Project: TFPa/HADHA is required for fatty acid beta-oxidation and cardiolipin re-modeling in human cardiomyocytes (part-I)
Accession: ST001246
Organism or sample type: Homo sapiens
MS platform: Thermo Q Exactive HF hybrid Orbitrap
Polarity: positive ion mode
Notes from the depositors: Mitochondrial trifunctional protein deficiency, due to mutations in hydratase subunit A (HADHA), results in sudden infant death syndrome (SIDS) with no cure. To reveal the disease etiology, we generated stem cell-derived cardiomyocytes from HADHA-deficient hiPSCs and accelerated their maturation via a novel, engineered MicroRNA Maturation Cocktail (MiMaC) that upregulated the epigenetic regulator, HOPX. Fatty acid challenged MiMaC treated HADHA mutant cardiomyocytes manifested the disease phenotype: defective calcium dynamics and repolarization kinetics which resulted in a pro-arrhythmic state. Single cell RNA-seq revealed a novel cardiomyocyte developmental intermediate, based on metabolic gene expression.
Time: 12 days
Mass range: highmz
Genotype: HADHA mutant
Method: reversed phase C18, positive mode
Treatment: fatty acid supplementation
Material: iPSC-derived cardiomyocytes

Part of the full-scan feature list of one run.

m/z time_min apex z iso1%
1803.5420 10.08 6.6e4 1 130
1860.5231 10.08 6.0e5 1 109
1937.5606 10.08 1.3e5 1 68
1829.5562 10.08 7.8e4 1 135
1778.5287 10.08 6.5e4 - -
1855.5713 10.08 5.8e4 1 108
1423.0377 10.12 7.2e5 1 80
1427.9925 10.12 3.8e5 1 86
1449.9737 10.12 1.9e5 1 90
1471.9561 10.12 1.2e5 1 89
1397.0221 10.12 4.8e4 1 88
1710.4600 10.12 7.0e4 - -
1669.4343 10.12 5.7e4 - -
1657.4253 10.12 4.4e4 - -
1706.4466 10.12 6.7e5 - -
1654.4156 10.12 1.5e5 1 120
1379.9946 10.12 5.9e4 1 94
1701.4926 10.13 7.1e4 1 145
1680.4312 10.14 3.9e5 1 126
1694.4470 10.15 6.1e4 1 129
1748.4864 10.15 5.2e4 - -
1497.9696 10.15 1.1e5 1 89
1720.4613 10.15 6.8e4 1 117
1746.4775 10.15 6.6e4 - -
1675.4762 10.15 4.4e4 1 152
1455.0119 10.17 3.8e5 - -
1502.0011 10.17 2.2e5 1 95
1523.9855 10.17 1.3e5 1 100
1747.4824 10.17 7.1e4 - -
1772.4919 10.17 6.0e4 1 137
1480.0222 10.17 5.9e5 - -
1913.5613 10.17 1.5e5 - -
1242.1103 10.20 4.6e4 1 75
1798.5050 10.20 4.5e4 - -
1481.0268 10.21 4.7e5 - -
1353.3717 10.21 1.7e5 - -
1507.0406 10.21 1.5e5 - -
1727.5087 10.21 1.2e5 1 113
1268.1269 10.21 6.5e4 1 81
1263.1709 10.21 6.4e4 1 113
1529.0165 10.21 5.3e4 - -
1350.3717 10.21 1.7e5 - -
1351.3720 10.23 2.4e5 1 116
1354.3697 10.23 1.4e5 1 60
1462.0569 10.23 7.2e4 - -
1902.4062 10.23 4.7e4 - -
1816.4320 10.23 4.5e4 1 168
1831.5691 10.24 4.9e5 1 121
1501.0832 10.24 4.4e5 1 78
1484.0555 10.24 4.3e5 1 86
1753.5230 10.24 4.0e5 1 127
1857.5838 10.24 1.9e5 - -
1506.0357 10.24 1.8e5 - -
1868.4630 10.24 1.6e5 1 122
1866.5547 10.24 1.3e5 - -
1842.4402 10.24 1.2e5 1 145
1894.4823 10.24 9.5e4 1 156
1923.5092 10.24 5.5e4 - -
1953.4477 10.24 5.5e4 1 113
1854.4939 10.24 5.1e4 - -
1930.4251 10.24 5.0e4 - -
1920.5019 10.24 4.9e4 - -
1852.4976 10.24 4.9e4 - -
1879.5109 10.24 4.8e4 - -
1800.4798 10.24 4.7e4 1 122
1903.4102 10.24 4.7e4 - -
1826.4896 10.24 4.5e4 1 120
1656.4274 10.25 1.4e5 1 109
1527.0980 10.25 7.7e4 - -
1927.4244 10.25 6.0e4 1 110
1289.1882 10.25 5.7e4 1 103
1901.4103 10.25 4.9e4 - -
1853.4975 10.26 5.2e4 - -
1799.5113 10.26 4.9e4 - -
1888.5529 10.27 3.6e5 1 113
1858.5897 10.27 2.4e5 1 62
1677.4924 10.27 1.7e5 1 112
1921.5071 10.27 7.0e4 1 101
1528.1140 10.27 6.4e4 - -
1883.6002 10.27 6.2e4 1 99
1929.4252 10.27 6.0e4 - -
1511.0748 10.27 5.8e4 - -
1451.2778 10.27 5.6e4 - -
1926.4203 10.27 5.3e4 - -
1940.5813 10.27 4.7e4 - -
1703.5066 10.27 3.5e5 1 123
1580.4030 10.28 7.5e4 1 111
1606.4151 10.28 5.0e5 1 106
1729.5230 10.28 4.3e5 1 120
1601.4595 10.28 1.8e5 1 108
1315.2018 10.28 9.8e4 1 99
1510.0699 10.28 8.1e4 - -
1478.2999 10.28 5.3e4 1 33
1320.1584 10.28 5.1e4 1 102
1450.2750 10.28 4.7e4 - -
1792.4287 10.30 5.3e4 1 137
1627.4755 10.30 5.0e5 1 109
1915.5754 10.30 1.1e5 - -
1476.2907 10.30 8.2e4 1 117
1502.3092 10.31 6.4e4 1 109
1690.4693 10.31 5.2e4 1 101
1748.4950 10.33 9.8e4 - -
1742.4065 10.33 9.7e4 1 105
1845.4680 10.33 8.3e4 - -
1750.4978 10.33 6.9e4 - -
1728.4536 10.33 6.6e4 - -
1818.4369 10.33 5.5e4 1 138
1826.3887 10.33 4.7e4 1 128
1904.4243 10.33 4.6e4 - -
1755.5360 10.33 4.1e5 1 121
1770.4336 10.33 1.8e5 - -
1726.4475 10.33 1.1e5 - -
1700.4354 10.33 8.6e4 1 139
1722.4798 10.33 7.7e4 1 109
1716.4709 10.33 5.8e4 1 73
1829.3840 10.33 5.6e4 - -
1682.5194 10.35 6.3e5 1 31
1782.5572 10.35 4.1e5 - -
1768.4232 10.35 1.5e5 1 130
1771.4329 10.35 1.2e5 1 56
1727.4506 10.35 1.1e5 - -
1749.4956 10.35 1.0e5 - -
1828.3928 10.35 6.2e4 - -
1711.2075 10.35 5.4e4 - -
1830.3863 10.35 4.9e4 - -
1742.4948 10.35 4.5e4 - -
1912.3696 10.35 4.4e4 1 70
1709.5425 10.37 2.3e5 - -
1741.5090 10.37 2.1e5 - -
1794.4447 10.37 1.6e5 1 141
1753.4666 10.37 1.2e5 1 65
1780.4855 10.37 7.4e4 - -
1804.4910 10.37 7.2e4 - -
1853.4099 10.37 5.9e4 1 97
1763.7910 10.38 5.7e4 - -
1740.5060 10.39 6.9e5 - -
1775.5124 10.39 9.8e4 - -
1805.4884 10.39 8.3e4 1 65
1737.7712 10.39 7.3e4 - -
1785.5765 10.39 6.9e5 - -
1807.5725 10.39 2.7e5 1 130
1833.5870 10.39 2.5e5 - -
1820.4624 10.39 1.6e5 1 131
1752.4633 10.39 9.0e4 - -
1778.4791 10.39 8.8e4 1 106
1879.4242 10.39 6.4e4 - -
1834.5879 10.41 3.6e5 - -
1859.6043 10.41 1.6e5 1 125
1830.5071 10.41 5.9e4 - -
1896.4959 10.41 5.3e4 1 141
1846.4776 10.41 1.1e5 - -
1914.5739 10.41 1.1e5 1 136
1880.4184 10.41 6.4e4 1 69
1850.4912 10.41 4.8e4 1 66
1941.5915 10.42 9.3e4 - -
1864.5539 10.43 6.9e5 1 130
1847.4816 10.43 1.4e5 1 87
1940.5884 10.43 6.7e4 - -
1907.4377 10.43 4.7e4 1 81
1580.3544 10.43 4.6e4 - -
1904.4336 10.43 4.5e4 - -
1801.5269 10.44 9.5e4 - -
1774.5075 10.44 8.2e4 - -
1905.4414 10.44 6.1e4 1 100
1643.4543 10.44 4.6e4 1 53
1771.5168 10.44 7.0e4 1 64
1581.3567 10.44 4.8e4 - -
1932.4584 10.45 6.2e4 - -
1760.5797 10.45 1.0e5 - -
1669.4708 10.45 4.4e4 - -
1890.5699 10.48 4.3e5 1 123
1434.0404 10.48 2.0e5 1 69
1726.5005 10.48 1.5e5 - -
1451.0673 10.48 1.4e5 1 88
1794.5220 10.48 6.7e4 1 107
1800.5228 10.48 6.7e4 - -
1768.5028 10.48 6.5e4 1 106
1826.5438 10.48 6.0e4 1 122
1931.4590 10.48 5.3e4 - -
1933.4580 10.48 4.7e4 - -
1698.4788 10.49 8.6e4 1 129
1408.0193 10.49 4.7e4 1 73
1424.3898 10.50 1.3e5 1 125
1942.6048 10.50 6.6e4 - -
1724.4937 10.51 1.8e5 1 123
1727.5028 10.51 6.3e4 - -
1429.3903 10.51 6.6e4 - -
1750.5088 10.52 2.5e5 - -
1753.5211 10.52 8.8e4 1 35
1745.5541 10.52 5.0e4 - -
1797.5416 10.52 4.9e4 - -
1812.5907 10.52 1.5e5 - -
1453.0843 10.52 5.5e4 - -
1820.5456 10.52 5.0e4 1 115
1751.5122 10.53 3.0e5 1 62
1916.5874 10.53 1.7e5 1 136
1460.0561 10.53 1.6e5 - -
1478.0910 10.53 1.2e5 1 47
1885.6212 10.53 6.9e4 1 133
1771.5497 10.53 4.8e4 - -
1846.5609 10.53 4.6e4 - -
1776.5248 10.53 2.4e5 1 120
1958.4738 10.53 7.5e4 - -
1956.4698 10.53 4.9e4 - -
1802.5410 10.55 1.7e5 1 112
1924.5300 10.55 1.0e5 - -
1957.4738 10.55 6.7e4 - -
1831.5239 10.55 5.4e4 - -
1720.5138 10.55 5.1e4 - -
1486.0700 10.55 6.7e4 1 75
1503.0983 10.55 6.1e4 1 79
1982.4886 10.55 4.5e4 1 131
1461.0597 10.56 1.4e5 1 49
1872.4890 10.56 9.2e4 1 140
1760.5692 10.56 8.6e4 1 29
1856.5245 10.56 5.9e4 1 106
1815.7677 10.56 5.1e4 - -
1861.6160 10.56 6.2e5 1 126
1887.6322 10.56 2.0e5 1 136
1925.5341 10.56 1.7e5 1 89
1477.0828 10.56 1.5e5 - -
1898.5113 10.56 1.3e5 1 165
1943.6097 10.56 9.6e4 - -
1731.5370 10.56 8.2e4 1 127
1952.5527 10.56 6.8e4 - -
1847.4724 10.56 6.7e4 1 95
1959.4770 10.56 5.7e4 1 83
1882.5422 10.56 5.6e4 1 108
1797.5679 10.56 5.4e4 1 120
1950.5499 10.56 5.4e4 - -
1813.5884 10.56 6.8e4 - -
1839.6058 10.57 9.3e4 - -
1953.5555 10.57 4.9e4 - -
1864.6343 10.58 1.6e5 - -
1951.5519 10.58 7.3e4 - -
1909.5585 10.58 4.3e4 - -
1914.6487 10.61 9.7e4 - -
1919.6054 10.62 4.5e5 - -
1913.6481 10.62 7.2e4 - -
1890.6312 10.62 6.7e4 - -
1915.6518 10.62 6.4e4 - -
1918.6018 10.63 3.6e5 - -
1920.6095 10.63 3.2e5 1 46
1944.6175 10.63 1.1e5 1 103
1889.6389 10.64 1.9e5 1 28
1823.5505 10.64 1.7e5 1 76
1848.5726 10.64 6.7e4 1 143
1865.6202 10.64 5.0e4 - -
1854.5700 10.64 4.9e4 - -
1922.6195 10.64 4.7e4 - -
1799.5462 10.65 9.0e4 - -
1796.5318 10.66 2.0e5 1 118
1822.5486 10.66 1.4e5 - -
1770.5150 10.66 1.3e5 1 129
1828.5568 10.66 9.7e4 1 136
1855.5754 10.66 6.0e4 - -
1800.5536 10.66 5.6e4 - -
1713.4909 10.67 4.7e5 - -
1720.4998 10.68 2.8e5 1 112
1694.4842 10.68 1.7e5 1 107
1707.5425 10.68 1.7e5 1 121
1875.5097 10.68 7.7e4 - -
1726.5068 10.68 5.5e4 1 108
1807.5119 10.68 5.1e4 - -
1755.5017 10.68 4.5e4 - -
1848.4928 10.68 9.7e4 1 118
1838.6162 10.69 3.8e5 - -
1636.4605 10.69 3.6e5 1 110
1631.5068 10.69 3.0e5 1 125
1746.5229 10.69 2.3e5 1 116
1779.5403 10.69 1.3e5 1 79
1850.4955 10.69 1.3e5 - -
1774.4693 10.69 1.2e5 1 74
1805.5560 10.69 1.0e5 - -
1752.5222 10.69 1.0e5 1 141
1704.4668 10.69 7.8e4 1 126
1876.5085 10.69 7.7e4 - -
1724.5207 10.69 6.8e4 - -
1670.4807 10.69 6.7e4 1 100
1806.5342 10.69 5.6e4 - -
1679.4525 10.69 5.0e4 - -
1853.5097 10.69 4.7e4 - -
1506.3398 10.70 2.4e5 1 107
1798.4692 10.70 1.5e5 1 124
1731.4843 10.70 1.4e5 - -
1480.3262 10.70 1.2e5 1 125
1295.2241 10.72 3.8e5 - -
1323.2459 10.72 9.4e4 - -
1509.3490 10.72 6.3e4 - -
1278.1990 10.72 5.0e4 - -
1757.4975 10.72 1.5e5 - -
1732.4897 10.72 9.9e4 - -
1298.1720 10.72 7.4e4 - -
1741.8064 10.73 9.4e4 - -
1532.3564 10.74 2.5e5 1 94
1508.3469 10.74 1.6e5 - -
1296.2266 10.74 1.6e5 - -
1302.2064 10.74 1.5e5 1 98
1730.4837 10.74 1.2e5 - -
1276.1905 10.74 9.3e4 1 82
1741.2455 10.74 8.6e4 - -
1267.2022 10.74 7.4e4 1 87
1324.1862 10.74 1.5e5 1 107
1756.4983 10.74 1.2e5 - -
1758.5023 10.74 8.8e4 - -
1299.1764 10.74 7.9e4 - -
1802.4929 10.74 7.2e4 1 90
1765.6063 10.77 6.1e5 - -
1345.2508 10.77 1.3e5 1 79
1535.3646 10.77 5.3e4 - -
1498.4097 10.77 2.0e5 1 124
1809.5269 10.77 1.2e5 1 85
1782.5090 10.77 9.9e4 1 136
1890.6522 10.77 9.0e4 - -
1805.5600 10.77 8.3e4 - -
1824.4910 10.78 2.0e5 1 109
1558.3708 10.78 1.1e5 1 130
1832.5718 10.78 5.3e4 - -
1850.5089 10.79 1.6e5 1 148
1696.4971 10.79 1.1e5 1 95
1808.5216 10.79 8.9e4 - -
1834.5371 10.79 6.2e4 1 116
1912.4751 10.79 5.2e4 1 61
1855.5239 10.79 4.5e4 - -
1748.5301 10.79 2.5e5 1 123
1774.5474 10.79 2.4e5 1 122
1723.5159 10.79 2.2e5 - -
1800.5676 10.79 1.6e5 - -
1876.5228 10.79 1.0e5 1 133
1908.4687 10.79 5.2e4 1 129
1722.5132 10.81 1.8e5 - -
1728.5239 10.83 8.9e4 1 131
1610.4008 10.83 5.1e4 - -
1895.6063 10.83 4.1e5 - -
1816.6208 10.83 2.2e5 - -
1754.5359 10.83 1.7e5 1 111
1920.6209 10.83 1.4e5 - -
1584.3886 10.83 4.9e4 1 109
1298.0502 10.83 4.4e4 1 80
1921.6232 10.85 1.9e5 - -
1879.5291 10.85 7.4e4 1 57
1851.5265 10.85 7.1e4 1 79
1611.4070 10.85 5.3e4 1 66
1857.5900 10.85 4.6e4 1 64
1816.6364 10.85 2.7e5 - -
1842.6373 10.85 1.9e5 - -
1698.5123 10.85 1.4e5 1 114
1904.5458 10.85 1.2e5 - -
1672.4970 10.85 7.7e4 1 102
1961.5058 10.85 6.7e4 1 112
1946.6392 10.85 5.8e4 1 133
1860.5538 10.85 5.4e4 1 105
1701.5247 10.86 4.9e4 - -
1964.5067 10.86 4.8e4 1 49
1862.5608 10.86 4.7e4 - -
1902.5400 10.87 9.1e4 - -
1853.5946 10.87 4.7e4 - -
1989.5248 10.87 4.4e4 - -
1839.6327 10.88 7.0e5 1 126
1724.5276 10.88 2.3e5 1 119
1759.5718 10.88 1.6e5 1 125
1903.5457 10.88 1.3e5 - -
1905.5454 10.88 7.4e4 1 65
1886.5759 10.88 4.4e4 1 109
1785.5875 10.89 3.9e5 1 124
1928.5586 10.89 8.4e4 1 151
1733.5526 10.89 6.2e4 1 107
1987.5219 10.89 5.2e4 1 114
1865.6491 10.91 5.6e5 1 132
1750.5454 10.91 4.5e5 1 119
1780.5467 10.91 2.7e5 1 109
1771.6085 10.91 1.0e5 1 122
1745.5911 10.91 8.6e4 1 119
1717.5547 10.91 6.4e4 1 99
1811.6042 10.91 3.1e5 1 124
1779.5712 10.91 1.9e5 - -
1775.5920 10.91 7.7e4 - -
1691.5444 10.91 6.7e4 1 95
1837.6234 10.91 6.1e4 - -
1810.5915 10.91 5.1e4 - -
1686.5012 10.91 4.6e4 - -
1682.5187 10.92 5.1e4 1 114
1776.5613 10.93 5.5e5 1 127
1802.5760 10.93 4.8e5 1 109
1891.6652 10.93 3.8e5 1 139
1806.5660 10.93 3.3e5 1 111
1832.5877 10.93 2.3e5 1 126
1917.6810 10.93 1.4e5 - -
1798.6303 10.93 8.7e4 1 62
1875.6209 10.93 8.5e4 - -
1954.5785 10.93 6.4e4 1 152
1712.5184 10.93 5.9e4 1 118
1708.5387 10.93 5.2e4 - -
1687.5058 10.93 4.4e4 - -
1738.5425 10.93 4.4e4 1 108
1913.5905 10.93 4.4e4 - -
1925.6447 10.94 2.6e5 - -
1922.6342 10.95 5.4e5 1 138
1918.6834 10.95 1.9e5 1 74
1926.6488 10.95 9.0e4 - -
